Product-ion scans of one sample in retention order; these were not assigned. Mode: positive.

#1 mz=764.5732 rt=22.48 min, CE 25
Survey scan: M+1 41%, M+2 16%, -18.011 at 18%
102.1279 100; 278.9016 5; 328.3136 5; 407.0545 5; 452.4180 4; 623.5015 41

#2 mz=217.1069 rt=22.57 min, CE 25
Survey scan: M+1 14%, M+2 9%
80.9482 5; 83.0494 3; 89.0598 6; 90.9774 3; 101.0596 5; 111.0442 25; 129.0544 14; 133.1001 3; 155.0700 54; 159.1156 3
161.1319 3; 173.0805 57; 199.0951 7; 217.1054 100

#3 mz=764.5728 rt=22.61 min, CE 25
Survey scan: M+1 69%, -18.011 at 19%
91.0542 4; 102.1280 100; 589.4269 5; 623.5027 45

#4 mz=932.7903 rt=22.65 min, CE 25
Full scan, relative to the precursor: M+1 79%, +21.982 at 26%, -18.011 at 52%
168.0751 100; 688.0787 90; 692.3264 100; 728.5912 96

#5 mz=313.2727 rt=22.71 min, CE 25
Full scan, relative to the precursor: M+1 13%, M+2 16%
81.0700 12; 83.0858 9; 85.1014 10; 95.0854 15; 97.1011 8; 109.1010 9; 121.1013 7; 123.1162 6; 135.1154 5; 157.0070 5
271.2252 14; 295.2285 7; 301.2168 11; 313.2722 100

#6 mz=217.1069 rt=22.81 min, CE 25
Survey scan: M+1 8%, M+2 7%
80.9482 4; 83.0495 4; 89.0599 6; 91.0545 3; 101.0600 4; 111.0443 25; 129.0542 9; 133.1009 3; 143.0700 3; 155.0699 56
173.0804 59; 199.0961 9; 217.1056 100

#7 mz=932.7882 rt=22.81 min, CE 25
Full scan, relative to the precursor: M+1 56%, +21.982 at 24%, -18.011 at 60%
75.2355 90; 79.6560 87; 215.2402 79; 230.5384 100; 231.6231 83; 260.5221 97; 318.6894 90

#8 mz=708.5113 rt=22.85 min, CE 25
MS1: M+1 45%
123.1108 8; 301.2428 14; 495.2628 79; 551.3274 95; 607.3918 100; 663.4512 80

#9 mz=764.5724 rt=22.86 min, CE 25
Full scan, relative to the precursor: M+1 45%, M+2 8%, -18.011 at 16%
80.9661 4; 102.1279 100; 157.9048 5; 301.2291 4; 467.3734 5; 623.5032 37

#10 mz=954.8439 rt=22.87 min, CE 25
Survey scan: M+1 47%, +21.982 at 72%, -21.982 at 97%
76.4838 76; 98.2875 96; 872.9264 100

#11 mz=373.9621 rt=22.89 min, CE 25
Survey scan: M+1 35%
301.2105 26; 301.2437 31; 308.8990 100

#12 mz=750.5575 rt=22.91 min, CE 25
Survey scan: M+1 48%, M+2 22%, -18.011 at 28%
88.1123 100; 97.9586 9; 150.9963 10; 308.2293 10; 480.9733 12; 512.5958 11; 717.3019 12

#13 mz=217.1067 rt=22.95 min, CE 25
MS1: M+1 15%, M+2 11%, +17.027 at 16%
80.9481 3; 83.0495 5; 89.0601 6; 101.0596 6; 110.9546 5; 110.9993 3; 111.0440 27; 117.8491 3; 129.0544 12; 133.1017 3
142.8873 3; 143.0702 4; 155.0699 61; 173.0806 66; 199.0951 9; 217.1053 100

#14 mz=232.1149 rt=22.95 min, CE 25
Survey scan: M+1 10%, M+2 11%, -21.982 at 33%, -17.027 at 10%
110.9477 2; 232.1150 100

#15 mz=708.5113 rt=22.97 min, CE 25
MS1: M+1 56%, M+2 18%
112.8586 8; 150.9165 9; 383.4325 8; 439.2038 11; 495.2639 61; 551.3293 85; 607.3908 100; 615.9077 8; 654.0557 9; 659.7158 10
663.4495 61; 670.3898 10

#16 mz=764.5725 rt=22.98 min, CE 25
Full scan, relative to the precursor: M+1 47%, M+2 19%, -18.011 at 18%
102.1279 100; 184.0712 5; 216.1136 4; 272.0219 4; 300.1419 4; 301.2426 7; 313.2744 4; 345.0668 4; 354.3918 4; 387.4119 4
491.3731 7; 575.5045 6; 623.4996 41

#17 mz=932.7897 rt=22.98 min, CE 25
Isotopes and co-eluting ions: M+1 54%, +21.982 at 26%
96.0452 88; 230.7403 99; 269.9684 86; 523.4260 100; 526.5540 85

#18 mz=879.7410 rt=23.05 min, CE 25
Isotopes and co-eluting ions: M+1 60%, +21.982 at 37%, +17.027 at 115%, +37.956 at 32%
81.0700 2; 95.0857 4; 109.1014 2; 240.0341 2; 301.2262 6; 575.5036 2; 577.5173 5; 578.5248 5; 579.5316 3; 580.5369 5
597.4861 5; 599.4988 4; 601.5240 2; 606.5570 5; 623.4991 5; 780.2155 2; 879.7376 100

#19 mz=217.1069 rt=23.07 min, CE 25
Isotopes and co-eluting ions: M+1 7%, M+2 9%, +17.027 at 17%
80.9484 6; 89.0601 6; 101.0601 4; 109.9784 3; 111.0444 30; 129.0544 10; 144.9064 3; 147.1169 3; 155.0703 56; 173.0805 62
199.0957 7; 213.1072 3; 217.1053 100

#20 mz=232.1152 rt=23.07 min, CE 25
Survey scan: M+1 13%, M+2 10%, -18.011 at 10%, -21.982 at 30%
173.0794 3; 232.1148 100

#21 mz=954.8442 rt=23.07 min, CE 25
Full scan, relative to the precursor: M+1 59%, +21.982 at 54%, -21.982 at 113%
157.0785 76; 170.7982 60; 170.8161 81; 231.0601 100; 260.7110 66; 419.2642 72; 625.8142 70

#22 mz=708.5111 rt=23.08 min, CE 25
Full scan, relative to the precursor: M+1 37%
184.8907 10; 229.7721 12; 495.2649 79; 551.3263 100; 607.3918 92; 663.4504 66

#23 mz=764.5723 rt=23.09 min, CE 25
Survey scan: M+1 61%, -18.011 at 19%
102.1279 100; 156.8832 4; 228.0411 7; 283.7858 5; 301.2201 6; 414.3863 4; 491.3753 5; 623.5027 28

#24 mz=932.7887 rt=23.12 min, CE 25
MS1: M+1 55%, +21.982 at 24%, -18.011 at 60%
94.9181 65; 102.1282 82; 110.9471 79; 301.2250 100; 778.9968 65

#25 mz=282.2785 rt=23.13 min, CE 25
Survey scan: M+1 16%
81.0703 7; 83.0860 13; 95.0859 12; 97.1013 14; 109.1012 9; 111.0804 7; 111.1172 10; 121.1015 8; 135.1167 10; 140.8315 6
142.1215 7; 149.1323 8; 156.1386 6; 163.1471 8; 228.8982 9; 247.2415 15; 265.2500 14; 282.2778 100

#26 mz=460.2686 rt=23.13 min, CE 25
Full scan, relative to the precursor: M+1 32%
119.0854 100; 135.0800 23; 301.2349 25; 415.2074 9

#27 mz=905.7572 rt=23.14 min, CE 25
95.0395 4; 95.0858 4; 118.9130 3; 227.8180 5; 227.8413 4; 301.2308 4; 460.9128 3; 601.5164 5; 603.5278 4; 605.5396 5
606.5453 3; 623.4953 8; 625.5066 6; 905.7538 100

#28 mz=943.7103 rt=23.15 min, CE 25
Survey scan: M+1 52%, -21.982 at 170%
89.1073 30; 203.0194 29; 231.2648 31; 295.2297 26; 351.0334 29; 401.7810 24; 538.1567 24; 943.7109 100

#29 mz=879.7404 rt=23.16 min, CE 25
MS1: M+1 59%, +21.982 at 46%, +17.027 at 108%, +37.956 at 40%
81.0705 2; 88.0788 1; 301.2346 6; 564.9028 2; 575.5065 2; 577.5181 5; 578.5222 6; 579.5307 3; 580.5386 6; 597.4893 6
599.5004 5; 601.5242 3; 605.5465 3; 606.5527 4; 623.4976 7; 879.7390 100

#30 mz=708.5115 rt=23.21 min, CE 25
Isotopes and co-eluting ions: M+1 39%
129.0061 8; 301.2099 12; 301.2426 12; 471.0609 10; 495.2650 77; 550.5413 9; 551.3270 100; 607.3925 97; 663.4535 78

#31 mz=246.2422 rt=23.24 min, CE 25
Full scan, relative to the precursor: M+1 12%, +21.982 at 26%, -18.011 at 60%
246.1114 8; 246.1476 7; 246.1826 4; 246.2130 7; 246.2423 100

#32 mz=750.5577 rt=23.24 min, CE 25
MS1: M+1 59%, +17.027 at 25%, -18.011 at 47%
78.1612 11; 88.1123 100; 157.7977 11; 196.4905 12; 219.3911 12; 231.2689 15; 648.9245 15

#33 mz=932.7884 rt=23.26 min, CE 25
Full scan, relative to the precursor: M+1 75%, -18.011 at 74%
102.1280 56; 301.2258 100; 306.0960 46; 312.6959 45

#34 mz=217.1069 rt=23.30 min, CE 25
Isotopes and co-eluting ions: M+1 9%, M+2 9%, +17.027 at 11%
80.9484 3; 83.0493 3; 89.0599 5; 90.9775 2; 101.0594 5; 111.0442 30; 129.0543 8; 143.0698 3; 143.9781 2; 147.1162 4
155.0700 51; 173.0805 57; 199.0961 7; 217.1052 100

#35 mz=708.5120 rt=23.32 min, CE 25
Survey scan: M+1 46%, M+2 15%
84.9777 7; 105.0945 8; 110.9516 10; 117.8773 7; 262.9411 9; 301.2206 25; 321.6919 9; 495.2638 66; 551.3268 100; 607.3898 86
663.4537 62

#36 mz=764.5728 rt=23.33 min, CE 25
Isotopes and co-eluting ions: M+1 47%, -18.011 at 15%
102.1279 100; 178.1419 4; 491.3736 5; 623.5030 16

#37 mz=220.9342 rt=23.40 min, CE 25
90.9770 100; 110.9465 6; 161.1322 12; 203.1053 6

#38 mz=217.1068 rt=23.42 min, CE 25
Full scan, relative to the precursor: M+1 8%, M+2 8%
80.9482 5; 83.0498 4; 83.0854 3; 89.0605 6; 101.0600 7; 110.9513 4; 111.0442 30; 129.0547 12; 155.0699 68; 157.9808 3
173.0805 70; 199.0960 8; 199.1148 3; 217.1052 100

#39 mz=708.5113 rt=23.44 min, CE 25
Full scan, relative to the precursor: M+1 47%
160.9964 7; 219.1498 7; 228.0354 15; 284.1373 9; 284.8835 9; 301.2106 9; 495.2651 81; 551.3286 100; 607.3878 84; 663.4504 69

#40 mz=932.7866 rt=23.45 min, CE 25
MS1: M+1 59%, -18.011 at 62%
110.9536 56; 163.8261 52; 226.8728 100; 301.2197 85

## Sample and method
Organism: Mus musculus
Acquired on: Thermo Q Exactive Plus Orbitrap
Sample: genotype: wild type; treatment: 24 h fasting, no NAC; material: liver; method: positive mode, reversed phase C18; chromatography: Reversed phase; ACQUITY UPLC CSH C18 (100 x 2.1mm,1.7um)
Project: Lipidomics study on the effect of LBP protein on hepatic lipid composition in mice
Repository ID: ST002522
